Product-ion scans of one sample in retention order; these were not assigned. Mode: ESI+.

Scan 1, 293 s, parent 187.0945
strong (>30%): 136.932
medium (5-30%): 138.981 68.983 187.093 124.960 118.921 74.929 140.916 84.959
weak (<5%): 158.903 154.905

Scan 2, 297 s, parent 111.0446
strong (>30%): 55.056 78.985 60.951 62.989 93.014 83.083 69.956 75.002 78.921 84.960 74.931
medium (5-30%): 92.976 79.983 78.953

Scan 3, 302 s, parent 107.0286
strong (>30%): 74.932 75.002 59.008
medium (5-30%): 77.019 89.020 78.922 77.003 62.962 102.943 104.962
weak (<5%): 78.986

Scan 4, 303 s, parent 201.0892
strong (>30%): 201.090 168.957 136.931
medium (5-30%): 182.939 80.949 169.867 177.937
weak (<5%): 170.155 182.988

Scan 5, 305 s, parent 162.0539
strong (>30%): 84.959
medium (5-30%): 134.948 109.943 114.911 98.041 53.938 82.962 56.965 152.953 57.070 162.051 74.931
weak (<5%): 118.918

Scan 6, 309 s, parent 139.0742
strong (>30%): 74.931
medium (5-30%): 90.994 80.946 89.966 120.925 120.952 92.999 91.033 107.027 108.939 134.942 75.002 90.976
weak (<5%): 88.951

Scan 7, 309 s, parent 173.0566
strong (>30%): 124.965 112.991 136.932 56.965 154.970
medium (5-30%): 140.924 141.003 81.949 134.942 128.942 118.920 110.954 140.965 115.006

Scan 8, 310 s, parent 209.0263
strong (>30%): 209.026
medium (5-30%): 173.049 187.928 148.928
weak (<5%): 191.028 122.951 176.957 190.995 191.057 188.909 191.087 190.932 190.850 84.962

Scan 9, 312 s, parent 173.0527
strong (>30%): 124.965 154.973 136.931 56.965 140.956 115.006 127.004
medium (5-30%): 84.960 140.998 74.931 96.996 82.981 122.948 128.943

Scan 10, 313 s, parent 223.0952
strong (>30%): 84.958 116.982 87.028 223.094 186.961 204.958 138.960 173.000 190.939 173.019 174.906 92.976 177.040 163.037

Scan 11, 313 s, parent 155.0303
strong (>30%): 123.004 155.031 136.931
medium (5-30%): 122.929 95.008 137.098 124.965
weak (<5%): 92.964 136.975 127.037

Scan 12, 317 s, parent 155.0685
strong (>30%): 95.008 136.933 84.958 76.996
medium (5-30%): 90.902 90.982 92.991 118.922 122.929 123.002 137.008 76.927 88.964 82.073

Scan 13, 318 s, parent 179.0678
strong (>30%): 179.068
medium (5-30%): 159.919 161.018 130.950 101.009 147.003
weak (<5%): 161.921 160.997 86.975 147.039 84.960 161.937

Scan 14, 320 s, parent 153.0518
strong (>30%): 84.960 122.975 88.951 61.990 75.001 120.982 92.951 121.001 120.955 105.010 81.961 102.944
medium (5-30%): 107.030 87.012

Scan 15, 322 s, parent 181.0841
strong (>30%): 84.960
medium (5-30%): 123.041 155.902 145.024 121.010 68.980 72.989 162.903 128.927 162.934 163.017 58.065
weak (<5%): 116.930

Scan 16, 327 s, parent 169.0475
strong (>30%): 118.921 136.931
medium (5-30%): 119.008 141.004 151.085 123.011 80.992 81.002 103.013 84.960 125.025 56.964 114.989 151.006

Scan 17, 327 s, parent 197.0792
strong (>30%): 146.961 88.953 164.966 92.952 130.983 164.939 118.920 136.931 178.910 134.899 178.979
medium (5-30%): 82.064 139.004 132.905

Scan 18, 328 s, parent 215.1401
strong (>30%): 136.932 84.959 145.061
medium (5-30%): 83.084 133.058 140.918 133.004 107.937 88.978 134.938 197.027 194.132 151.022 164.958

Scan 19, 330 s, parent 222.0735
strong (>30%): 158.017 222.073 163.074 84.959 130.885 192.888 116.042 172.933 140.005
medium (5-30%): 209.197 200.897 204.062 185.968
weak (<5%): 190.032

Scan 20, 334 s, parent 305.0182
strong (>30%): 197.014 169.017 150.970 287.128
medium (5-30%): 198.993 155.003 215.021 124.990 173.050 261.129 84.998 199.028 196.933 216.020

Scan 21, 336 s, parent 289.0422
strong (>30%): 180.998 199.049 181.036 137.045 171.015 83.034 112.972 133.975 229.019
medium (5-30%): 153.005 196.997 197.026 127.024 93.017

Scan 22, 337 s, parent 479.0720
strong (>30%): 215.023 259.014 311.008 197.013 169.017 281.037 155.001
medium (5-30%): 371.032 267.012 241.007 371.060 417.066 345.012 389.081

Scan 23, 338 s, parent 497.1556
strong (>30%): 277.096
medium (5-30%): 497.153 233.070 266.013
weak (<5%): 357.012 265.172 306.804 443.005 392.302 189.043

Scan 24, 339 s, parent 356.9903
strong (>30%): 136.932 294.988 169.014 248.946 197.012 250.927 267.001 339.691 174.132 150.968 225.100 250.997 297.790 175.080

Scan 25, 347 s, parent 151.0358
strong (>30%): 103.013 88.999 86.965 133.023 119.010
medium (5-30%): 118.970 132.978 124.937 95.010 88.952 72.936 104.995 58.953 56.943

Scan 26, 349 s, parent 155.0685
strong (>30%): 95.008
medium (5-30%): 75.001 100.111 118.920 90.902 58.953 123.005 136.931 110.972 74.930 92.992 124.955 76.042 106.953

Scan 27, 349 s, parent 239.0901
strong (>30%): 143.042 192.962 130.939 239.093 162.895 220.972 177.090 192.070 206.951 220.991
medium (5-30%): 70.062 194.117 184.946 187.889

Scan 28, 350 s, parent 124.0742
strong (>30%): 105.960 59.952 93.012 74.928 124.075 100.952 74.999
medium (5-30%): 92.901 92.118 91.902 100.988 60.949 106.011 100.970

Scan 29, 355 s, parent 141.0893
strong (>30%): 79.014 122.950 76.927 90.980 81.069 122.860
medium (5-30%): 122.913 76.999 122.990 122.926

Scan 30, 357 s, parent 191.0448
strong (>30%): 172.935 159.012 134.941 84.960 145.902 113.009 109.064 115.026 145.039 106.954 117.929 191.044 172.883 59.048

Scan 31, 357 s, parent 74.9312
strong (>30%): 74.931
medium (5-30%): 65.979
weak (<5%): 66.009

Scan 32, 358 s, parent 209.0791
strong (>30%): 209.080 164.944
medium (5-30%): 128.945 191.854 190.945 158.956 172.954 164.975 172.932 130.969
weak (<5%): 84.956 128.962

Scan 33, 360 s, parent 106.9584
strong (>30%): 74.931 75.002 59.007
medium (5-30%): 89.017 88.952 90.998 77.018

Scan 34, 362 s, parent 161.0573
strong (>30%): 85.013 129.013 68.984 97.006 84.958 131.009 117.049 73.087 104.992 136.931 68.996 100.956
medium (5-30%): 161.058 114.987

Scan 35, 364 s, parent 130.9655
strong (>30%): 84.960
medium (5-30%): 130.965 86.973 56.963
weak (<5%): 98.981

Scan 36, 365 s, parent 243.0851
strong (>30%): 243.088 84.960 85.066 192.932 206.929 172.937
medium (5-30%): 123.063 178.933 192.971 178.881 164.977 178.946 123.113 70.957

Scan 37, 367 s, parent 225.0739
strong (>30%): 84.961 108.032 132.102 225.076 178.917 192.943 160.937 170.900 161.016 179.039 178.951 115.075 206.860 165.921

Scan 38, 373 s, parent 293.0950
strong (>30%): 247.087 203.061
medium (5-30%): 159.032 197.100 201.985 256.951 242.927 214.916 232.128 218.921 244.881 223.922 274.913 248.129

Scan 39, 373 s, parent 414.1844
strong (>30%): 301.100 188.015
medium (5-30%): 265.124

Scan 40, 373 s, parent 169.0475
strong (>30%): 136.932 118.920 119.009
medium (5-30%): 103.014 123.084 90.948 84.960 123.009 133.022
weak (<5%): 55.003

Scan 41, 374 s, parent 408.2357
strong (>30%): 295.151 182.066
medium (5-30%): 249.149 181.092 139.062 296.049

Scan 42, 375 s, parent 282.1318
strong (>30%): 169.048 136.073
medium (5-30%): 169.085 213.947 250.094 84.960 87.046 136.167 185.013 224.866
weak (<5%): 74.930 94.040

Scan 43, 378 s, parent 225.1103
strong (>30%): 225.110
medium (5-30%): 174.965 84.958 192.941 161.034 200.019 207.101 188.932 104.927
weak (<5%): 207.019 161.059 175.013 207.134 193.003

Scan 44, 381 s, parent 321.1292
strong (>30%): 321.128 233.071 277.096 189.045 303.143
medium (5-30%): 289.121 128.986 259.088 145.016 284.877 274.994 238.875 112.994 129.101

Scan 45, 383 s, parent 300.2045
strong (>30%): 89.059 133.086
medium (5-30%): 167.078 140.067 250.910 254.035 248.909 182.084 187.084 283.172 189.980 265.866 137.093 145.026

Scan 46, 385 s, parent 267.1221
strong (>30%): 179.106 267.120 220.887 134.944 123.039 183.900 230.957
medium (5-30%): 136.928 209.078 154.075 56.965 157.892 76.927 198.999

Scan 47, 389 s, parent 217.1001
strong (>30%): 144.081 198.978
medium (5-30%): 84.960 80.946 180.972 145.017 148.960 174.022 152.901 167.001 139.004 199.010 70.978 142.916

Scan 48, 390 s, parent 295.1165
strong (>30%): 295.116
medium (5-30%): 207.095 249.118 212.948 88.020 162.041 204.947 244.971 73.027 136.075 216.940 88.976 214.964 231.092

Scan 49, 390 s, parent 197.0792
strong (>30%): 146.964 84.959 132.899 70.977 117.027 178.907 70.062 179.025 123.040
medium (5-30%): 165.088 136.935 178.974 173.841 146.994

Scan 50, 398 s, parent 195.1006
strong (>30%): 84.960
medium (5-30%): 130.947 148.958 136.045 195.103 69.036 147.018 118.944 176.965 95.017 136.079 158.902 177.036 98.986

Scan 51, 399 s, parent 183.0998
strong (>30%): 183.098 136.932 150.992 164.935
medium (5-30%): 151.036 132.970 165.053 150.915 101.033 164.963 108.995
weak (<5%): 164.914 166.969 154.944

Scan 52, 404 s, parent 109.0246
strong (>30%): 109.024 79.012
medium (5-30%): 76.928 84.960 95.007 80.948
weak (<5%): 90.977 99.954 88.979 76.996 77.091 77.018

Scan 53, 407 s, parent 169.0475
strong (>30%): 136.931 118.921
medium (5-30%): 119.010 88.998 69.068 151.110 95.007 54.985 84.078
weak (<5%): 106.962

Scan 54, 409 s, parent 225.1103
strong (>30%): 225.112
medium (5-30%): 192.943 179.036 160.939 130.969 174.970 207.102 88.951 84.958 171.848 74.931 181.896 156.953 128.965

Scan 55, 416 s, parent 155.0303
strong (>30%): 123.004 122.930
medium (5-30%): 155.028 123.973 136.928 97.063
weak (<5%): 124.968 55.015

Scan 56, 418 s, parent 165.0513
strong (>30%): 132.959 165.051
medium (5-30%): 88.966 133.026 136.972 135.002 146.956 104.988 131.947 132.889 132.902 107.956 133.003 114.989

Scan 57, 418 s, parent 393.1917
strong (>30%): 393.191
medium (5-30%): 375.182 349.185
weak (<5%): 361.143 86.099 255.316 349.261 275.091 215.125 307.880 294.860 305.161 310.819

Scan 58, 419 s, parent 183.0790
strong (>30%): 161.065
medium (5-30%): 145.017 139.049 183.078 100.989 136.931 73.013 141.930 124.964 95.024 71.049 146.022 117.037 133.024

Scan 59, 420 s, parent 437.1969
strong (>30%): 437.200 375.180
medium (5-30%): 419.184 393.187 265.156 391.146 379.122 129.104 373.050 349.186
weak (<5%): 420.191 392.148 261.078 98.987

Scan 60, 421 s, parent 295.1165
strong (>30%): 295.115
medium (5-30%): 207.100 162.038 224.868 212.945 224.894 145.088 244.973
weak (<5%): 187.863 80.948 136.931 244.922 166.941 230.959

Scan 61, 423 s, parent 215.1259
strong (>30%): 215.126 136.930
medium (5-30%): 140.917 84.960 196.985 166.974 170.927 118.921
weak (<5%): 178.977 183.072 164.960 178.927 186.923 182.902

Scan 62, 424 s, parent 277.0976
strong (>30%): 115.008 231.090 173.048 112.991 84.960 226.907 143.001 198.901 162.939
medium (5-30%): 198.933 171.032 277.097 75.043 96.995

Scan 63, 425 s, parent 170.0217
strong (>30%): 120.011 89.997 104.927 85.014 124.111 68.964 110.069 125.972 134.026 90.932
medium (5-30%): 107.085 95.017 157.991 95.959

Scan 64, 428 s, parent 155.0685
strong (>30%): 95.008 123.004
medium (5-30%): 76.998 92.993 124.964 64.998 90.902 79.053 85.946 136.928 137.008 122.929 108.994 97.067

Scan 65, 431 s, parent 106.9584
strong (>30%): 74.932 77.018 106.958
medium (5-30%): 75.001 75.027 89.017 93.011

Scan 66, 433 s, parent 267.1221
strong (>30%): 267.121 179.106
medium (5-30%): 209.077 230.105 220.882 193.082 206.960 208.876 114.923 216.935 123.038 191.069 249.107 230.955

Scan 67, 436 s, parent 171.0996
strong (>30%): 122.970 121.005
medium (5-30%): 171.100 135.018 136.930 152.980 84.959 62.935 134.939 135.175

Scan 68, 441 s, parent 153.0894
strong (>30%): 88.952 105.012 121.007 122.970 120.953 90.994 103.011 135.022 104.958 120.972 84.960 91.055 118.921 102.951

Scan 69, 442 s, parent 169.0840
strong (>30%): 136.931 118.921
medium (5-30%): 133.023 119.010 88.999 84.960 122.951 137.019 90.949 106.945 70.040 79.053 120.991
weak (<5%): 103.015

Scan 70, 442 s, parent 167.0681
strong (>30%): 58.942 88.952 120.954 105.010 84.960 102.941 135.019 148.957 97.969 121.036
medium (5-30%): 104.946 83.950 148.922 77.038

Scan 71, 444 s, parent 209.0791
strong (>30%): 146.934 176.963 84.959 163.015 128.946 158.983 172.935 132.963 131.935 178.935 98.983
medium (5-30%): 191.891 190.934 164.958

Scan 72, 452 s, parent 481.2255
strong (>30%): 481.226 419.207
medium (5-30%): 463.218 352.878 426.998 417.089 402.173
weak (<5%): 438.229 267.093 76.039 408.812 395.771 437.213 326.169

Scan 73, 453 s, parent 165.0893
strong (>30%): 165.089 132.959
medium (5-30%): 155.905 132.902 146.933 146.956 147.005 65.965 133.031
weak (<5%): 155.941 96.997 147.045

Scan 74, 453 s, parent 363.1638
strong (>30%): 363.164 331.136
medium (5-30%): 312.916 186.051 270.104 331.098
weak (<5%): 283.845 292.818 305.156 240.883 261.112 280.949 124.073 239.082

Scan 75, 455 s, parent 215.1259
strong (>30%): 215.125
medium (5-30%): 136.930 84.961 140.917 151.041 67.052
weak (<5%): 113.097 169.055 126.007 68.982 164.960 120.971 98.983 95.081

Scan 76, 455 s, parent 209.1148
strong (>30%): 84.960 160.916 172.981 172.960 103.029 74.931 209.112
medium (5-30%): 158.956 113.019 118.923 191.048 172.931 173.054 146.956

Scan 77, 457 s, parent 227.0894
strong (>30%): 84.960 61.041 139.048
medium (5-30%): 190.942 194.941 194.921 150.065 227.087 186.957 172.912 128.140 57.032 153.022 208.966

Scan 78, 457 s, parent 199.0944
strong (>30%): 84.958 120.952 148.948 166.958 199.096 148.959 85.030 102.943
medium (5-30%): 124.937 136.983 152.899 58.960 135.021 114.966

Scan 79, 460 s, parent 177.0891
strong (>30%): 84.960
medium (5-30%): 128.036 119.008 131.002 70.062 135.078
weak (<5%): 167.895

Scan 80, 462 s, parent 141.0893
strong (>30%): 141.089
medium (5-30%): 108.954 76.929 109.023 96.962 123.014 123.080
weak (<5%): 138.989 80.950 95.006 122.990 90.896 97.087 127.003

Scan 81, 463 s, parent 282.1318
strong (>30%): 282.133
medium (5-30%): 60.081 217.867 250.887 250.034
weak (<5%): 249.962 228.934 264.816 264.999 213.049 263.949 231.913 116.102 232.944

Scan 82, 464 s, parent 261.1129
strong (>30%): 84.960 215.054 195.006 98.974 76.924 139.059 113.094 261.112 221.030 139.075 217.864
medium (5-30%): 209.919 211.990 210.998

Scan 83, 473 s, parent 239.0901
strong (>30%): 160.940 86.063 161.940 192.970 188.935
medium (5-30%): 194.935 157.015 221.114 187.913 124.963 207.038 100.929 84.959 174.933

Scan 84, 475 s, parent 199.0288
strong (>30%): 123.012 167.002 120.953 166.961 122.967 98.975 167.070 58.063 80.947 154.941 120.997
medium (5-30%): 124.940 150.963 125.096

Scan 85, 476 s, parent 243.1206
strong (>30%): 243.119 84.959 180.991 178.882
medium (5-30%): 206.887 112.050 180.912 149.021 133.105 161.091 93.067 84.044 97.063 153.904

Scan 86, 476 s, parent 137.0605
strong (>30%): 118.920 137.062 88.999
medium (5-30%): 81.961 84.960 88.933 119.009 89.995 60.940 104.962 60.987 90.903

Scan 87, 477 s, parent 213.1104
strong (>30%): 195.101 151.923 84.958 134.944 116.933 135.079 163.015 133.003
medium (5-30%): 177.026 180.974 188.140 176.902 165.088 136.929

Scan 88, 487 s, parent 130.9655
strong (>30%): 84.960
medium (5-30%): 130.964 86.974 56.003

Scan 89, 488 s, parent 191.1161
strong (>30%): 191.113 103.014 143.151 124.964 109.086 162.021 101.107 112.990 152.906
medium (5-30%): 170.977 148.113 95.048 170.939 144.957

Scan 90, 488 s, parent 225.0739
strong (>30%): 160.938 109.103 194.989 160.905 174.971 192.941 206.952 164.987 164.901 99.046
medium (5-30%): 174.904 90.973 182.084 190.013

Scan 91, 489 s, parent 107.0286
strong (>30%): 74.931 75.002 59.008 88.952
medium (5-30%): 88.961 77.018 84.960
weak (<5%): 90.998

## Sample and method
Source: Mus musculus
Mass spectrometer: 6545 Q-TOF LC/MS
Study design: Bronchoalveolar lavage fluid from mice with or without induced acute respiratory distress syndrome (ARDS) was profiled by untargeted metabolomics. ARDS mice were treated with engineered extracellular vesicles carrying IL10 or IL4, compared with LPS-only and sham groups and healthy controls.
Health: ARDS model
Extract: chloroform-methanol-water (1:3:1)
Latitude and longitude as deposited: 40.00 N, 83.02 W
Material: bronchoalveolar lavage fluid
Treatment: sham (no EV treatment)
Project: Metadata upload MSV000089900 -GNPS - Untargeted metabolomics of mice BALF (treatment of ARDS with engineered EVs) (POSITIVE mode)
